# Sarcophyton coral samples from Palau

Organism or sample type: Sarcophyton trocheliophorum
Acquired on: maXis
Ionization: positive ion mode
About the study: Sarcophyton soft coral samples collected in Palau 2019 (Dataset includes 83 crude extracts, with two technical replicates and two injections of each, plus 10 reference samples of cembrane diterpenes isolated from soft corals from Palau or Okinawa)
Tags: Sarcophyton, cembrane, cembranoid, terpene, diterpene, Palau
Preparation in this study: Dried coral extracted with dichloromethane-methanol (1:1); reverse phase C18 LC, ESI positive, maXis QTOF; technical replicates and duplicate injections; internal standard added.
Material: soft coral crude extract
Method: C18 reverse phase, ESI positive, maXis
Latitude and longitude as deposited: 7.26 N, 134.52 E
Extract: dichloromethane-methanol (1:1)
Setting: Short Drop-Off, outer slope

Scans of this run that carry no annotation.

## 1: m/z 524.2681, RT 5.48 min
strong (>30%): 99.0170 298.1825 426.2279 428.2252
medium (5-30%): 184.0546 262.2021 270.1874 299.1846 300.1808 368.2281 370.2278 390.2540 396.2252 427.2285 429.2280 453.2192 461.2204 462.2166 521.2424 522.2431 524.2696
weak (<5%): 463.2085

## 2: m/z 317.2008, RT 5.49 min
strong (>30%): 91.0263 93.0426 105.0438 107.0598 119.0611 121.0402 121.0772 131.0617 133.0777 135.0572 135.0948 143.0632 145.0792 147.0954 149.0740 157.0803 159.0967 161.0762 169.0818 171.0973 173.1123 175.0940 177.0725 183.0985 185.1145
medium (5-30%): 81.0406 165.0699 227.1637

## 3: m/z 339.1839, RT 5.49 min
strong (>30%): 339.1845
medium (5-30%): 85.0418 93.0435 95.0572 105.0446 107.0616 109.0762 119.0587 120.0580 134.0164 135.0566 145.0802 157.0840 173.0749 173.1146 183.0991 185.1138 213.1055 262.1253 266.1056 279.1592 291.1211 296.2791 299.1866 337.1650
weak (<5%): 117.0440 121.0761 265.0586

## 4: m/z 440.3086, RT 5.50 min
strong (>30%): 212.0681 214.0637 374.2964 438.2988
medium (5-30%): 95.0579 119.0593 133.0794 135.0932 145.0801 147.0935 154.9885 157.0794 161.1100 176.0861 209.1156 213.0670 220.1519 266.2727 284.2873 299.2919 323.1822 343.1859 354.2271 375.2975 381.1913 383.2097 397.2697 419.1661

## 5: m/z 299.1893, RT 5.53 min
strong (>30%): 81.0406 91.0258 93.0411 95.0596 105.0432 107.0590 119.0612 121.0767 131.0628 133.0772 135.0937 143.0624 145.0799 147.0947 149.0750 157.0802 159.0965 161.0759 163.0926 169.0820 171.0982 173.1128 175.0919 197.1151 199.1304
medium (5-30%): 129.0456 144.0697 183.0992

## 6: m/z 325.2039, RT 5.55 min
strong (>30%): 180.0794 189.0852 325.2038
medium (5-30%): 105.0432 107.0594 145.0791 154.0439 171.0727 190.0883 322.6982
weak (<5%): 93.0410 119.0612 121.0761 128.9978 131.0625 133.0778 140.9996 155.0509 157.0788 159.0957 163.0493 165.0023 173.1128 181.0823 182.0762 191.0823 207.0513 241.0970

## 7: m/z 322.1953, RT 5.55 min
strong (>30%): 180.0796 189.0855
medium (5-30%): 171.0734 198.0915 322.1953
weak (<5%): 145.0788 154.0437

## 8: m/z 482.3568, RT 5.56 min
strong (>30%): 104.0806 184.0547 482.3565
medium (5-30%): 86.0679 105.0836 124.9759 180.0795 185.0576 189.0858 322.1953 341.1692 359.1815 360.1871
weak (<5%): 166.0422 171.0740

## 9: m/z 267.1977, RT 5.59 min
strong (>30%): 155.0645 157.0803 159.0964 169.0812 183.0981 197.1148 211.1317 225.1485 267.1977
medium (5-30%): 119.0610 131.0621 143.0636 145.0790 156.0713 168.0733 170.0865 171.0965 173.1131 181.0824 182.0901 185.1142 195.1000 196.1073 198.1210 199.1308 209.1152 212.1367 237.1488

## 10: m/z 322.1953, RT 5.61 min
strong (>30%): 180.0796 189.0856
medium (5-30%): 171.0737 198.0913 322.1960
weak (<5%): 105.0439 119.0609 145.0792 161.0524

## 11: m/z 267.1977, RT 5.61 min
strong (>30%): 157.0805 159.0958 169.0815 183.0986 197.1144 211.1317 225.1480 267.1977
medium (5-30%): 105.0433 119.0607 131.0623 142.0554 143.0628 145.0792 155.0642 170.0867 171.0973 173.1125 181.0826 182.0894 185.1136 195.0980 196.1065 198.1198 199.1304 212.1368 223.1327 237.1499

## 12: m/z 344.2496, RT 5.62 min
strong (>30%): 95.0211 105.0436 107.0595 109.0389 119.0612 121.0767 133.0779 145.0793 147.0950 149.0746 157.0803 159.0961 161.0758 169.0808 171.0973 173.1128 175.1292 177.1443 211.1314 227.1639 267.1978 285.2098 344.2493
medium (5-30%): 93.0421 95.0582 131.0621 135.0942 197.1147

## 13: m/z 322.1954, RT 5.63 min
strong (>30%): 180.0795 189.0856
medium (5-30%): 161.0518 171.0735 198.0912 322.1953
weak (<5%): 119.0603 121.0765 133.0782 145.0788

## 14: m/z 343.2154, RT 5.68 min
strong (>30%): 93.0423 95.0219 105.0438 107.0592 109.0396 119.0608 121.0754 131.0624 133.0780 145.0790 147.0937 149.0748 157.0801 159.0959 161.0768 161.1115 163.0912 171.0972 173.1144 175.1292 177.1460 183.0984 267.1985 285.2089 341.0847 341.1709 341.1989 343.2167

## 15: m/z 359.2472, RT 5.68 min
strong (>30%): 359.2469
medium (5-30%): 341.1692
weak (<5%): 104.9740 105.0450 107.0593 110.9498 119.0588 133.0780 145.0784 165.0001 169.0811 184.0220 185.0303 201.0258 210.0394 229.0365 247.0504 327.2175 341.2411 342.1741 357.1956 357.2313

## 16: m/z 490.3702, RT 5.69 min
strong (>30%): 104.0805 490.3705
medium (5-30%): 132.0783
weak (<5%): 105.0841

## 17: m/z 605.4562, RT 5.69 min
strong (>30%): 131.0626 149.0744 605.4536
medium (5-30%): 93.0413 107.0605 117.0440 119.0612 133.0766 143.0630 145.0784 147.0970 157.0799 161.0758 161.1129 173.1133 175.0937 175.1319 181.0820 183.0976 201.1453 227.1634 239.1632 267.1962 301.2071 303.2171 359.1822 477.3702 587.4448

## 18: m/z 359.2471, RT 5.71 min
strong (>30%): 359.2475
medium (5-30%): 119.0608 133.0776 145.0792 147.0949 157.0808 159.0959 341.1711 357.1938 357.2307
weak (<5%): 107.0591 110.9489 123.0935 131.0621 135.0582 143.0635 147.0583 169.0804 173.0756 180.0800 183.0996 185.1131 187.0942 197.1176 201.1099 225.1471 281.1737 342.1725

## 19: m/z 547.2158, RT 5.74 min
strong (>30%): 547.2151
medium (5-30%): 205.1056 245.1000 359.1744 360.1787
weak (<5%): 140.0435 145.0789 149.1106 166.9817 175.0898 184.0541 189.0808 206.1083 211.0074 213.1480 227.1695 246.1072 321.1665 325.0906 341.1655 342.1714 378.1496 387.1760 458.1928 489.2785 532.1921 544.4052 545.3359

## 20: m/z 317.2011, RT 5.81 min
strong (>30%): 81.0409 91.0262 93.0420 95.0581 105.0436 107.0589 119.0613 121.0774 131.0617 133.0780 135.0574 143.0636 145.0797 147.0586 147.0944 151.0901 157.0790 159.0957 161.0752 169.0825 171.0979 173.1134 175.0911 177.0703 183.0975 185.1138 211.1319
medium (5-30%): 109.0748

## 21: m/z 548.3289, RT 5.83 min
strong (>30%): 349.1646 548.3281
medium (5-30%): 119.0639 184.0562 249.1086 267.1204 321.1687 341.1710 350.1680 359.1833 421.2227 432.2809 476.2718 546.3539
weak (<5%): 147.0936 159.0951 173.1137 185.0570 203.1268 250.1085 261.0863 325.2090 326.2177 339.1755 360.1897 373.1647 422.2217 477.2758

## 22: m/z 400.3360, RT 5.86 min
strong (>30%): 84.9997 400.3352
medium (5-30%): 86.0035 144.0793 239.2224 341.2585 342.2638
weak (<5%): 95.0584 145.0803 157.0819 159.0953 365.3121

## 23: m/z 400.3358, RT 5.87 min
strong (>30%): 84.9996 400.3361
medium (5-30%): 144.0797 239.2225 341.2612
weak (<5%): 342.2633

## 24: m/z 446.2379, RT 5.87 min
strong (>30%): 446.2384
weak (<5%): 115.0616 116.0451 133.0772 145.0799 149.0758 341.1664 359.1823 385.2247 407.3592 410.2614 411.2679 427.3524 444.2214

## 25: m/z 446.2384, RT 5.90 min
strong (>30%): 446.2382
medium (5-30%): 410.2609
weak (<5%): 115.0614 116.0459 133.0751 161.0758 341.1697 359.1794 387.1710 408.3386 411.2625

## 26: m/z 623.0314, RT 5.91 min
strong (>30%): 540.0042 623.0320
medium (5-30%): 331.9445 351.9526 393.9652 413.9712 415.9657 455.9836 457.9786 475.9892 477.9847 541.0087 558.0144
weak (<5%): 289.9335 325.2034 559.0167

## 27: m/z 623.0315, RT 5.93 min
strong (>30%): 540.0042 623.0310
medium (5-30%): 289.9330 325.2036 331.9436 351.9521 393.9638 413.9692 415.9649 455.9832 457.9780 475.9901 477.9844 541.0092 558.0152
weak (<5%): 269.9233 291.9304

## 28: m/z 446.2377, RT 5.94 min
strong (>30%): 446.2393
medium (5-30%): 115.0617 133.0792 147.0945 326.2946 341.1681 359.1790 389.1956 443.2622 443.3328
weak (<5%): 81.0390 95.0594 98.0432 105.0471 131.0629 145.0781 154.0633 157.0795 159.0594 159.0942 161.0804 227.1298 343.1961 397.2378 406.1956 410.2585 411.2683 425.3343

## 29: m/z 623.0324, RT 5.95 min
strong (>30%): 477.9852 540.0035 558.0145 623.0314
medium (5-30%): 289.9321 325.2026 331.9435 351.9514 393.9644 413.9695 415.9663 455.9851 475.9890 478.9849 541.0078
weak (<5%): 329.9480 333.9393 353.9460 373.9562 395.9576 457.9805

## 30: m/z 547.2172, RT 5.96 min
strong (>30%): 488.2712 547.2167
medium (5-30%): 205.1029 245.1009 325.0833 359.1730 428.2485 489.2733 530.1918
weak (<5%): 107.0583 166.9774 206.1102 211.0487 231.1207 243.1254 246.1093 341.1683 343.1790 358.1692 360.1851 429.2518 487.2769 489.1396 490.2808 512.2590 532.1973 544.3589 545.3608

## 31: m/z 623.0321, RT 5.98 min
strong (>30%): 477.9861 540.0045 558.0167 623.0314
medium (5-30%): 289.9330 325.2039 331.9435 351.9508 393.9631 413.9721 415.9662 455.9828 457.9809 475.9909 541.0056
weak (<5%): 291.9268 333.9400 373.9575 478.9834 559.0181

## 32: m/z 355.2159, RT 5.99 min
strong (>30%): 355.2138
medium (5-30%): 81.0400 95.0612 107.0595 109.0354 114.0686 121.0754 123.0944 133.0754 135.0951 145.0785 148.0656 149.0742 159.0940 189.0865 191.0864 251.1609 254.2675 279.1057 296.2817 307.1437 310.3033 311.3131 312.3171 313.3128 317.1239 335.2543 353.1932

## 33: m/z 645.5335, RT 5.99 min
strong (>30%): 264.2555 325.2038 326.2074 327.2178 502.4961 503.4967 520.5043 521.5099
medium (5-30%): 95.0578 121.0747 135.0930 163.0537 262.2390 265.2575 280.2525 281.2540 329.2340 339.1825 341.2000 342.2004 343.2147 347.1022 500.4776 501.4802 518.4894 519.4881 522.5130 643.3908

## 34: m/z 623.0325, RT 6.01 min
strong (>30%): 540.0037 623.0312
medium (5-30%): 289.9314 331.9438 351.9517 393.9652 413.9711 415.9673 455.9821 457.9787 475.9896 477.9857 541.0075 558.0159
weak (<5%): 325.2037

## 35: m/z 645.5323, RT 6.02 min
strong (>30%): 264.2564 502.4955 503.4980 520.5070 521.5089
medium (5-30%): 81.0417 93.0411 109.0743 262.2415 265.2573 280.2518 281.2547 307.1468 325.2022 326.2050 327.2204 328.2233 339.1804 341.2013 342.2016 343.2144 497.1997 500.4795 501.4862 504.5027 518.4927 519.4924 643.3920

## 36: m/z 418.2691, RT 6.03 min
strong (>30%): 354.2678 418.2692
medium (5-30%): 150.0671 218.1356 219.1415 355.2709
weak (<5%): 136.0503 286.2027 403.2453

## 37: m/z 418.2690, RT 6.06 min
strong (>30%): 354.2685 418.2683
medium (5-30%): 150.0676 218.1353 219.1413 355.2722 403.2438
weak (<5%): 136.0500 155.9893 198.0390 212.0549 286.2035

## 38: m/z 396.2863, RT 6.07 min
strong (>30%): 332.2861
medium (5-30%): 81.0401 95.0578 107.0588 108.0228 116.9584 123.0935 124.0963 135.0963 137.1117 145.0766 147.0945 149.1117 164.1232 171.0968 177.1444 189.0836 196.1516 197.1138 199.1351 208.1527 248.1878 250.2026 264.2194 328.2173 333.2851 334.2892 339.1833

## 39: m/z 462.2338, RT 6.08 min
strong (>30%): 462.2334
medium (5-30%): 224.1849 460.2224
weak (<5%): 109.0393 119.0615 143.0630 147.0578 149.1120 154.9193 162.0710 167.0877 177.0716 217.0683 230.9833 250.1608 271.1620 313.2040 329.1681 358.1845 359.1821 394.2285 401.1915 424.2341 425.2412 426.2538 430.2183 444.3220 445.2322

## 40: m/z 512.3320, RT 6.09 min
strong (>30%): 88.0111 98.9574 154.9897 173.0018 327.3165
medium (5-30%): 71.0540 75.0144 85.0727 99.0899 106.0238 116.9690 169.1768 185.9987 328.3203 338.2960 402.2572 403.2593 407.2891 425.2966
weak (<5%): 97.0741 141.1421 167.9835 388.2434 426.2971

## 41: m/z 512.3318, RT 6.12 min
strong (>30%): 85.0721 88.0106 98.9568 106.0226 154.9898 173.0020
medium (5-30%): 75.0141 96.0518 116.9687 306.3046 307.3058 324.3142 327.3157 328.3168 338.3008 402.2536 404.2874 407.2858 425.2946 426.2978 453.2550 460.3205 473.3593 478.3219 479.3499 479.8599 507.3314 509.3283

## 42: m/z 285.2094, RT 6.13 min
strong (>30%): 81.0404 93.0421 105.0436 107.0595 109.0752 119.0611 121.0770 129.0466 131.0622 133.0773 135.0942 143.0640 145.0787 147.0954 157.0804 159.0955 169.0811 171.0962 173.1128 175.0928 183.0983 185.1136 197.1145 199.1314 211.1325 227.1634 267.1970 285.2086

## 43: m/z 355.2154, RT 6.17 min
strong (>30%): 355.2164
medium (5-30%): 161.1115 353.2001
weak (<5%): 91.0271 95.0589 129.0466 141.0484 145.0798 147.0935 149.1114 157.0805 159.0568 159.0929 161.0717 168.0681 171.0970 173.0690 173.1118 175.0941 175.1276 181.0848 184.1036 185.1133 195.0598 196.1076 197.0662 200.1353 209.1205

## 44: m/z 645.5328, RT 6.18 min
strong (>30%): 264.2550 502.4952 503.4998 520.5073 521.5088
medium (5-30%): 109.0766 121.0768 262.2403 265.2600 280.2526 281.2566 325.2072 327.2192 341.2002 500.4796 501.4817 518.4911 519.4938 522.5163 643.4314
weak (<5%): 107.0606 315.1885 326.2022 342.2028 343.2169 355.2185 504.4990 643.3865

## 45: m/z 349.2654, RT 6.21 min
strong (>30%): 179.1240
medium (5-30%): 109.0388 123.0560 180.1273 293.1991 349.2654

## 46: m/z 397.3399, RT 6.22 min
strong (>30%): 95.0578 105.0431 107.0593 109.0754 119.0603 121.0774 123.0925 131.0628 133.0771 135.0933 145.0784 147.0943 157.0804 159.0959 161.1111 173.1127 185.1146 187.1301 199.1309 201.1461 213.1465 225.1475 253.1814 355.2143 356.2189 379.3274 397.3410
medium (5-30%): 149.1103

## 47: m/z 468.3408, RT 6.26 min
strong (>30%): 294.3043
medium (5-30%): 98.9568 142.0047 154.9888 173.0018 295.3070 312.3159 313.3194 327.3136 392.2854 407.1610 425.2979 448.3148 466.3249
weak (<5%): 409.1555

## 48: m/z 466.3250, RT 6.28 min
strong (>30%): 294.3042
medium (5-30%): 154.9893 295.3078 312.3159 313.3196 392.2861 448.3145 463.2378 464.2314 466.3250

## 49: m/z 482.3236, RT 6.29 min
strong (>30%): 355.3322 358.3000 422.3008 482.3229
medium (5-30%): 136.0499 150.0687 230.0793 336.3185 337.3223 354.3264 356.3370 359.3015 360.3108 408.2253 418.3187 419.3271 420.2886 423.3016 424.3053 479.2411
weak (<5%): 206.1349 296.1346 407.2711

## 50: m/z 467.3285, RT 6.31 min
strong (>30%): 464.2320 465.2350
medium (5-30%): 294.3044 295.3080 312.3163 426.2553

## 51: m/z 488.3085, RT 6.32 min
strong (>30%): 176.0868 176.9725 208.1521 212.0674 230.0784 232.0758 296.1312 408.2216 409.2259 410.2222 430.2065 445.2650 447.2797
medium (5-30%): 109.0748 131.0633 133.0773 149.0743 159.0640 177.0704 195.0405 213.0519 215.0484 231.0820 298.1273 372.2478 411.2225 440.2507 446.2626
